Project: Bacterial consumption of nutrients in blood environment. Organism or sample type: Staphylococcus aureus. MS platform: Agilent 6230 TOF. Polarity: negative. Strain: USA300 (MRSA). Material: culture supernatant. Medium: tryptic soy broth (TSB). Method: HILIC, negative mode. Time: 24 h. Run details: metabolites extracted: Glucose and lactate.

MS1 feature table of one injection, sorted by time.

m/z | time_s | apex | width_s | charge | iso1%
124.954 | 11 | 7.7e3 | 35 | - | -
138.858 | 15 | 7.0e3 | 15 | - | -
194.908 | 23 | 6.4e3 | 11 | - | -
1037.982 | 25 | 6.8e3 | 12 | - | -
310.037 | 25 | 5.3e3 | 7 | - | -
1021.651 | 32 | 7.7e3 | 8 | - | -
194.907 | 33 | 6.9e3 | 14 | - | -
286.915 | 34 | 5.7e3 | 10 | - | -
138.859 | 41 | 5.3e3 | 19 | - | -
231.031 | 45 | 4.4e4 | 4 | - | -
377.069 | 45 | 4.2e4 | 3 | 1 | 25
309.043 | 45 | 4.0e4 | 5 | - | -
253.016 | 45 | 3.7e4 | 5 | - | -
395.167 | 45 | 2.1e4 | 5 | 1 | 28
331.104 | 45 | 2.1e4 | 4 | - | -
277.019 | 45 | 2.0e4 | 4 | - | -
259.025 | 45 | 1.7e4 | 4 | - | -
114.933 | 45 | 1.2e4 | 6 | - | -
243.067 | 45 | 8.8e3 | 4 | - | -
201.021 | 46 | 4.1e4 | 5 | - | -
1108.009 | 46 | 3.0e4 | 6 | 1 | 33
172.990 | 46 | 2.8e4 | 6 | - | -
379.965 | 46 | 2.4e4 | 11 | - | -
291.068 | 46 | 2.0e4 | 6 | - | -
363.037 | 46 | 1.7e4 | 6 | - | -
357.835 | 46 | 1.6e4 | 6 | - | -
355.837 | 46 | 1.6e4 | 5 | - | -
212.001 | 46 | 1.5e4 | 6 | - | -
349.024 | 46 | 1.4e4 | 6 | - | -
298.041 | 46 | 1.4e4 | 6 | - | -
383.059 | 46 | 1.4e4 | 4 | - | -
367.965 | 46 | 1.0e4 | 12 | - | -
259.937 | 46 | 9.8e3 | 4 | - | -
503.037 | 46 | 9.3e3 | 5 | - | -
436.037 | 46 | 8.6e3 | 4 | - | -
337.038 | 46 | 7.9e3 | 6 | - | -
422.022 | 46 | 7.3e3 | 8 | - | -
198.988 | 46 | 6.8e3 | 5 | - | -
359.833 | 46 | 6.6e3 | 6 | - | -
1138.017 | 46 | 6.1e3 | 5 | - | -
255.013 | 46 | 6.1e3 | 8 | - | -
365.032 | 46 | 5.9e3 | 8 | - | -
505.032 | 46 | 5.7e3 | 4 | - | -
1124.004 | 46 | 5.6e3 | 5 | - | -
184.957 | 47 | 4.1e4 | 6 | - | -
518.090 | 47 | 4.0e4 | 5 | 1 | 27
409.978 | 47 | 2.2e4 | 10 | - | -
550.116 | 47 | 1.8e4 | 5 | - | -
1158.987 | 47 | 1.7e4 | 9 | 1 | 36
276.894 | 47 | 1.7e4 | 4 | - | -
300.918 | 47 | 1.0e4 | 4 | - | -
216.930 | 47 | 9.2e3 | 7 | - | -
663.480 | 47 | 9.0e3 | 3 | - | -
184.911 | 47 | 8.8e3 | 4 | - | -
578.860 | 47 | 8.8e3 | 6 | - | -
463.085 | 47 | 8.3e3 | 5 | - | -
495.091 | 47 | 7.4e3 | 7 | - | -
580.857 | 47 | 7.4e3 | 5 | - | -
395.964 | 47 | 7.3e3 | 9 | - | -
158.923 | 47 | 7.2e3 | 10 | - | -
252.947 | 47 | 7.1e3 | 6 | - | -
360.713 | 47 | 6.9e3 | 4 | - | -
235.987 | 47 | 6.5e3 | 7 | - | -
433.041 | 47 | 6.5e3 | 6 | - | -
377.951 | 47 | 6.1e3 | 12 | - | -
474.065 | 47 | 5.4e3 | 7 | - | -
477.863 | 47 | 5.2e3 | 5 | - | -
637.147 | 48 | 3.8e4 | 6 | 1 | 31
79.957 | 48 | 2.0e4 | 8 | - | -
254.962 | 48 | 1.2e4 | 7 | - | -
341.031 | 48 | 1.2e4 | 6 | - | -
290.069 | 48 | 1.2e4 | 8 | - | -
333.930 | 48 | 6.9e3 | 6 | - | -
458.068 | 48 | 6.8e3 | 9 | - | -
627.107 | 48 | 6.2e3 | 6 | - | -
324.053 | 48 | 5.8e3 | 9 | - | -
424.084 | 49 | 2.6e4 | 7 | - | -
286.005 | 49 | 2.0e4 | 7 | - | -
270.749 | 49 | 1.5e4 | 5 | - | -
214.969 | 49 | 1.4e4 | 7 | - | -
171.009 | 49 | 1.3e4 | 9 | - | -
493.719 | 49 | 1.0e4 | 4 | - | -
451.990 | 49 | 8.4e3 | 10 | - | -
392.001 | 49 | 8.4e3 | 9 | - | -
421.936 | 49 | 7.0e3 | 7 | - | -
491.721 | 49 | 6.9e3 | 4 | - | -
255.949 | 49 | 6.5e3 | 19 | - | -
182.013 | 49 | 6.3e3 | 8 | - | -
355.965 | 49 | 5.7e3 | 12 | - | -
110.973 | 50 | 3.7e4 | 8 | - | -
229.962 | 50 | 2.8e4 | 8 | - | -
153.018 | 50 | 2.1e4 | 8 | - | -
218.788 | 50 | 1.5e4 | 13 | - | -
255.993 | 50 | 1.4e4 | 9 | - | -
387.020 | 50 | 1.3e4 | 7 | - | -
200.813 | 50 | 1.0e4 | 9 | - | -
219.993 | 50 | 9.3e3 | 10 | - | -
325.958 | 50 | 8.3e3 | 14 | - | -
284.991 | 50 | 6.9e3 | 9 | - | -
797.249 | 50 | 6.8e3 | 8 | - | -
624.804 | 50 | 6.8e3 | 7 | - | -
299.001 | 50 | 6.5e3 | 6 | - | -
275.988 | 50 | 5.8e3 | 5 | - | -
442.048 | 50 | 5.7e3 | 6 | - | -
220.768 | 51 | 3.3e4 | 14 | - | -
285.706 | 51 | 2.5e4 | 7 | - | -
245.754 | 51 | 2.4e4 | 10 | - | -
200.953 | 51 | 2.1e4 | 8 | - | -
194.995 | 51 | 2.0e4 | 8 | - | -
287.704 | 51 | 2.0e4 | 8 | - | -
232.976 | 51 | 1.9e4 | 6 | - | -
263.068 | 51 | 1.6e4 | 8 | - | -
300.013 | 51 | 1.5e4 | 9 | - | -
329.013 | 51 | 1.4e4 | 7 | - | -
216.791 | 51 | 9.5e3 | 12 | - | -
264.940 | 51 | 9.4e3 | 10 | - | -
143.912 | 51 | 9.3e3 | 9 | - | -
289.702 | 51 | 8.5e3 | 6 | - | -
359.020 | 51 | 8.4e3 | 8 | - | -
539.113 | 51 | 8.3e3 | 6 | - | -
665.142 | 51 | 7.1e3 | 7 | - | -
299.766 | 51 | 6.7e3 | 7 | - | -
182.835 | 51 | 6.4e3 | 8 | - | -
204.975 | 51 | 6.4e3 | 7 | - | -
164.985 | 51 | 6.2e3 | 6 | - | -
237.009 | 51 | 6.2e3 | 8 | - | -
255.735 | 51 | 6.0e3 | 13 | - | -
343.025 | 51 | 5.9e3 | 7 | - | -
1101.839 | 51 | 5.7e3 | 9 | - | -
999.921 | 52 | 2.2e4 | 13 | 1 | 27
525.132 | 52 | 1.8e4 | 6 | - | -
398.033 | 52 | 1.6e4 | 8 | 1 | 33
226.760 | 52 | 1.5e4 | 13 | - | -
410.067 | 52 | 9.7e3 | 7 | - | -
283.709 | 52 | 9.3e3 | 7 | - | -
301.767 | 52 | 9.2e3 | 6 | - | -
378.925 | 52 | 7.2e3 | 9 | - | -
1099.839 | 52 | 6.8e3 | 9 | - | -
314.996 | 52 | 6.6e3 | 7 | - | -
440.045 | 52 | 6.5e3 | 7 | - | -
192.910 | 52 | 6.3e3 | 9 | - | -
191.000 | 52 | 6.3e3 | 5 | - | -
176.984 | 52 | 6.1e3 | 8 | - | -
445.896 | 52 | 5.7e3 | 7 | - | -
295.036 | 52 | 5.5e3 | 9 | - | -
287.985 | 53 | 2.8e4 | 6 | - | -
344.012 | 53 | 1.3e4 | 9 | 1 | 34
219.003 | 53 | 1.2e4 | 14 | - | -
498.102 | 53 | 9.1e3 | 5 | - | -
222.989 | 53 | 8.0e3 | 6 | - | -
360.006 | 53 | 7.9e3 | 8 | - | -
194.909 | 53 | 7.9e3 | 7 | - | -
329.990 | 53 | 7.8e3 | 8 | - | -
332.010 | 54 | 1.8e4 | 6 | - | -
257.732 | 54 | 1.6e4 | 14 | - | -
401.784 | 55 | 3.6e4 | 12 | - | -
447.732 | 55 | 3.5e4 | 11 | - | -
399.787 | 55 | 2.2e4 | 12 | - | -
443.735 | 55 | 2.1e4 | 11 | - | -
403.782 | 55 | 2.0e4 | 8 | - | -
449.730 | 55 | 8.8e3 | 7 | - | -
261.729 | 55 | 5.8e3 | 11 | - | -
301.682 | 56 | 1.7e4 | 12 | - | -
259.730 | 56 | 1.3e4 | 13 | - | -
357.835 | 56 | 1.2e4 | 20 | - | -
355.837 | 56 | 1.2e4 | 19 | - | -
412.002 | 56 | 1.2e4 | 11 | - | -
381.011 | 56 | 1.1e4 | 10 | - | -
1178.942 | 56 | 6.0e3 | 6 | - | -
299.684 | 56 | 5.5e3 | 10 | - | -
272.933 | 57 | 4.0e4 | 8 | - | -
303.679 | 57 | 2.0e4 | 12 | - | -
308.910 | 57 | 1.8e4 | 10 | 1 | 25
309.986 | 57 | 1.8e4 | 10 | - | -
305.678 | 57 | 1.2e4 | 8 | - | -
291.908 | 57 | 9.9e3 | 7 | - | -
467.990 | 57 | 6.3e3 | 13 | - | -
379.796 | 57 | 6.1e3 | 7 | - | -
335.849 | 58 | 1.6e4 | 7 | - | -
333.850 | 58 | 1.3e4 | 7 | - | -
268.739 | 58 | 8.2e3 | 12 | - | -
337.850 | 58 | 7.5e3 | 8 | - | -
1038.001 | 58 | 5.8e3 | 14 | - | -
671.266 | 59 | 1.2e4 | 5 | - | -
316.707 | 59 | 8.4e3 | 9 | 1 | 30
266.739 | 59 | 7.8e3 | 18 | - | -
225.005 | 59 | 6.2e3 | 9 | - | -
673.266 | 59 | 5.8e3 | 5 | - | -
230.967 | 60 | 1.8e4 | 9 | - | -
423.326 | 60 | 1.7e4 | 5 | - | -
565.007 | 60 | 1.2e4 | 7 | 1 | 25
215.781 | 60 | 1.1e4 | 13 | - | -
390.991 | 60 | 8.4e3 | 9 | - | -
598.995 | 60 | 5.8e3 | 7 | - | -
402.996 | 61 | 1.3e4 | 10 | - | -
250.143 | 62 | 3.6e4 | 4 | - | -
175.838 | 62 | 2.1e4 | 10 | - | -
92.927 | 62 | 1.7e4 | 15 | - | -
96.969 | 62 | 1.4e4 | 7 | - | -
257.131 | 62 | 1.4e4 | 4 | - | -
189.038 | 62 | 1.0e4 | 5 | - | -
218.965 | 62 | 8.3e3 | 9 | - | -
232.967 | 62 | 7.2e3 | 6 | - | -
112.038 | 62 | 5.6e3 | 7 | - | -
400.041 | 62 | 5.2e3 | 5 | - | -
210.076 | 63 | 3.1e4 | 4 | - | -
173.841 | 63 | 2.6e4 | 10 | - | -
167.835 | 63 | 1.9e4 | 8 | - | -
216.075 | 63 | 1.6e4 | 4 | - | -
198.810 | 63 | 1.1e4 | 20 | - | -
170.847 | 63 | 1.1e4 | 8 | - | -
94.924 | 63 | 1.0e4 | 14 | - | -
176.012 | 63 | 1.0e4 | 5 | - | -
211.132 | 63 | 6.5e3 | 4 | - | -
220.978 | 63 | 6.1e3 | 7 | - | -
193.085 | 64 | 2.9e4 | 4 | - | -
169.834 | 64 | 2.8e4 | 9 | - | -
410.220 | 64 | 2.5e4 | 4 | - | -
326.153 | 64 | 2.5e4 | 4 | - | -
242.138 | 64 | 1.6e4 | 4 | - | -
171.832 | 64 | 1.6e4 | 8 | - | -
276.121 | 64 | 9.9e3 | 4 | - | -
137.023 | 65 | 4.0e4 | 4 | - | -
298.120 | 65 | 3.8e4 | 5 | - | -
577.119 | 65 | 3.0e4 | 4 | - | -
314.115 | 66 | 4.1e4 | 5 | - | -
607.131 | 66 | 3.1e4 | 5 | 1 | 39
371.178 | 66 | 2.4e4 | 5 | - | -
93.034 | 66 | 1.9e4 | 5 | - | -
405.164 | 66 | 1.1e4 | 4 | - | -
199.016 | 66 | 1.1e4 | 8 | - | -
1056.937 | 66 | 8.8e3 | 11 | - | -
294.075 | 67 | 4.5e4 | 4 | - | -
188.034 | 67 | 3.8e4 | 4 | - | -
151.039 | 67 | 3.5e4 | 4 | - | -
335.136 | 67 | 3.0e4 | 4 | - | -
296.071 | 67 | 1.8e4 | 6 | - | -
180.814 | 67 | 1.5e4 | 6 | - | -
157.012 | 68 | 4.3e4 | 6 | - | -
204.061 | 68 | 4.1e4 | 4 | - | -
157.046 | 68 | 3.8e4 | 4 | - | -
189.074 | 68 | 3.6e4 | 8 | - | -
288.106 | 68 | 3.4e4 | 10 | - | -
234.111 | 68 | 2.3e4 | 4 | - | -
186.075 | 68 | 2.3e4 | 3 | - | -
370.126 | 68 | 1.6e4 | 4 | - | -
552.192 | 68 | 1.0e4 | 6 | - | -
387.142 | 69 | 4.5e4 | 4 | - | -
328.062 | 69 | 3.9e4 | 4 | - | -
150.980 | 69 | 2.0e4 | 4 | - | -
401.145 | 69 | 1.2e4 | 5 | - | -
446.158 | 69 | 9.1e3 | 5 | - | -
291.053 | 69 | 8.7e3 | 8 | - | -
164.035 | 69 | 8.1e3 | 4 | - | -
105.017 | 70 | 4.6e4 | 6 | - | -
523.128 | 70 | 3.9e4 | 3 | - | -
456.181 | 70 | 3.1e4 | 4 | - | -
452.101 | 70 | 2.9e4 | 4 | - | -
232.116 | 70 | 2.4e4 | 4 | - | -
348.097 | 70 | 2.3e4 | 4 | - | -
142.992 | 70 | 2.1e4 | 5 | - | -
159.028 | 70 | 2.0e4 | 6 | - | -
101.024 | 70 | 1.9e4 | 5 | - | -
333.122 | 70 | 1.9e4 | 6 | - | -
575.205 | 70 | 1.9e4 | 3 | - | -
234.993 | 70 | 1.7e4 | 16 | - | -
311.078 | 70 | 1.7e4 | 4 | - | -
582.191 | 70 | 1.5e4 | 5 | - | -
525.145 | 70 | 1.5e4 | 7 | - | -
633.245 | 70 | 1.4e4 | 3 | - | -
271.042 | 70 | 1.4e4 | 6 | - | -
194.999 | 70 | 1.4e4 | 8 | - | -
364.032 | 70 | 1.3e4 | 4 | - | -
457.170 | 70 | 1.3e4 | 8 | - | -
532.204 | 70 | 1.2e4 | 4 | - | -
433.142 | 70 | 1.1e4 | 8 | - | -
225.012 | 70 | 1.1e4 | 6 | - | -
404.141 | 70 | 1.1e4 | 9 | - | -
358.080 | 70 | 1.0e4 | 7 | - | -
553.190 | 70 | 9.9e3 | 5 | - | -
613.189 | 70 | 8.2e3 | 6 | - | -
325.089 | 70 | 7.3e3 | 6 | - | -
419.135 | 71 | 4.1e4 | 5 | - | -
304.100 | 71 | 3.7e4 | 4 | - | -
354.118 | 71 | 3.6e4 | 3 | - | -
239.983 | 71 | 3.3e4 | 14 | - | -
180.981 | 71 | 3.2e4 | 8 | - | -
1024.005 | 71 | 3.1e4 | 4 | - | -
617.231 | 71 | 3.0e4 | 6 | 1 | 37
210.994 | 71 | 2.9e4 | 8 | - | -
241.000 | 71 | 2.8e4 | 13 | - | -
182.997 | 71 | 2.6e4 | 9 | - | -
232.030 | 71 | 2.6e4 | 5 | - | -
529.130 | 71 | 2.5e4 | 4 | - | -
431.086 | 71 | 2.5e4 | 4 | - | -
131.033 | 71 | 2.2e4 | 4 | - | -
474.193 | 71 | 2.1e4 | 5 | - | -
197.011 | 71 | 1.9e4 | 7 | - | -
279.031 | 71 | 1.6e4 | 5 | - | -
444.168 | 71 | 1.6e4 | 7 | - | -
441.125 | 71 | 1.5e4 | 4 | - | -
263.047 | 71 | 1.4e4 | 5 | - | -
430.147 | 71 | 1.2e4 | 4 | - | -
206.077 | 71 | 1.2e4 | 4 | - | -
541.165 | 71 | 1.2e4 | 5 | - | -
137.968 | 71 | 1.1e4 | 8 | - | -
506.160 | 71 | 1.0e4 | 11 | - | -
254.990 | 71 | 1.0e4 | 5 | - | -
409.131 | 71 | 9.7e3 | 9 | - | -
140.931 | 71 | 9.2e3 | 30 | - | -
490.179 | 71 | 7.3e3 | 9 | - | -
158.081 | 72 | 3.0e4 | 4 | - | -
323.103 | 72 | 9.6e3 | 5 | - | -
310.068 | 72 | 7.6e3 | 6 | - | -
226.064 | 73 | 3.5e4 | 4 | - | -
361.121 | 73 | 1.6e4 | 6 | - | -
547.172 | 73 | 1.5e4 | 5 | - | -
619.039 | 73 | 1.4e4 | 7 | - | -
57.035 | 73 | 9.6e3 | 11 | - | -
1037.999 | 73 | 6.6e3 | 17 | - | -
130.997 | 74 | 1.4e4 | 10 | - | -
631.148 | 74 | 1.2e4 | 8 | - | -
190.050 | 75 | 3.0e4 | 6 | - | -
672.236 | 76 | 4.0e4 | 5 | 1 | 36
190.017 | 76 | 3.7e4 | 12 | - | -
1010.027 | 76 | 2.7e4 | 9 | - | -
375.141 | 76 | 2.2e4 | 13 | - | -
1107.047 | 76 | 2.1e4 | 9 | - | -
352.102 | 76 | 1.6e4 | 14 | - | -
517.207 | 76 | 1.0e4 | 5 | - | -
402.152 | 76 | 9.6e3 | 4 | - | -
533.194 | 76 | 7.9e3 | 6 | - | -
454.144 | 76 | 7.6e3 | 6 | - | -
582.173 | 76 | 5.7e3 | 6 | - | -
169.023 | 77 | 4.1e4 | 7 | - | -
205.027 | 77 | 3.9e4 | 4 | - | -
198.033 | 77 | 3.7e4 | 9 | - | -
118.998 | 77 | 2.6e4 | 8 | - | -
144.064 | 77 | 2.5e4 | 8 | - | -
232.048 | 77 | 2.2e4 | 5 | - | -
215.014 | 77 | 2.1e4 | 9 | - | -
138.860 | 77 | 1.9e4 | 4 | - | -
178.839 | 77 | 1.7e4 | 5 | - | -
149.996 | 77 | 1.5e4 | 6 | - | -
75.008 | 77 | 1.5e4 | 8 | - | -
142.050 | 77 | 1.3e4 | 9 | - | -
351.861 | 77 | 1.2e4 | 7 | - | -
250.085 | 77 | 1.2e4 | 7 | - | -
219.009 | 77 | 1.2e4 | 6 | - | -
1053.872 | 77 | 1.1e4 | 16 | - | -
624.146 | 77 | 1.1e4 | 7 | - | -
139.011 | 77 | 1.1e4 | 6 | - | -
353.858 | 77 | 1.0e4 | 7 | - | -
234.093 | 77 | 9.3e3 | 4 | - | -
287.095 | 77 | 8.9e3 | 7 | - | -
312.079 | 77 | 8.1e3 | 4 | - | -
389.157 | 77 | 7.6e3 | 9 | - | -
71.014 | 77 | 7.5e3 | 5 | - | -
528.127 | 77 | 7.4e3 | 5 | - | -
661.252 | 77 | 6.9e3 | 8 | - | -
122.975 | 77 | 6.6e3 | 7 | - | -
861.309 | 77 | 5.8e3 | 5 | - | -
345.963 | 78 | 4.5e4 | 9 | 1 | 24
257.033 | 78 | 4.5e4 | 5 | - | -
630.142 | 78 | 3.5e4 | 9 | - | -
105.018 | 78 | 3.5e4 | 11 | - | -
237.093 | 78 | 3.0e4 | 5 | - | -
434.141 | 78 | 2.8e4 | 13 | - | -
140.996 | 78 | 2.3e4 | 6 | - | -
220.073 | 78 | 2.2e4 | 6 | - | -
635.206 | 78 | 1.6e4 | 8 | - | -
221.017 | 78 | 1.6e4 | 4 | - | -
171.017 | 78 | 1.4e4 | 9 | - | -
160.023 | 78 | 1.2e4 | 11 | - | -
657.189 | 78 | 9.8e3 | 5 | - | -
406.037 | 78 | 9.7e3 | 6 | - | -
562.191 | 78 | 9.3e3 | 10 | - | -
151.006 | 78 | 8.5e3 | 5 | - | -
137.983 | 78 | 7.9e3 | 6 | - | -
339.197 | 78 | 7.8e3 | 18 | - | -
438.118 | 78 | 7.1e3 | 5 | - | -
184.040 | 79 | 2.0e4 | 5 | - | -
239.078 | 79 | 1.8e4 | 5 | - | -
239.987 | 79 | 1.6e4 | 5 | - | -
691.232 | 79 | 1.6e4 | 7 | 1 | 41
548.174 | 79 | 1.3e4 | 5 | - | -
294.114 | 79 | 1.0e4 | 5 | - | -
713.219 | 79 | 9.3e3 | 4 | - | -
290.874 | 79 | 8.5e3 | 5 | - | -
570.161 | 79 | 5.8e3 | 4 | - | -
130.048 | 80 | 3.1e4 | 11 | - | -
267.105 | 80 | 2.4e4 | 6 | - | -
619.212 | 80 | 2.0e4 | 8 | 1 | 37
290.942 | 80 | 1.2e4 | 4 | - | -
916.342 | 80 | 1.0e4 | 9 | 1 | 67
787.298 | 80 | 5.9e3 | 8 | - | -
189.950 | 81 | 2.3e4 | 5 | - | -
860.314 | 81 | 1.2e4 | 13 | - | -
651.189 | 81 | 9.7e3 | 5 | - | -
116.925 | 81 | 9.1e3 | 8 | - | -
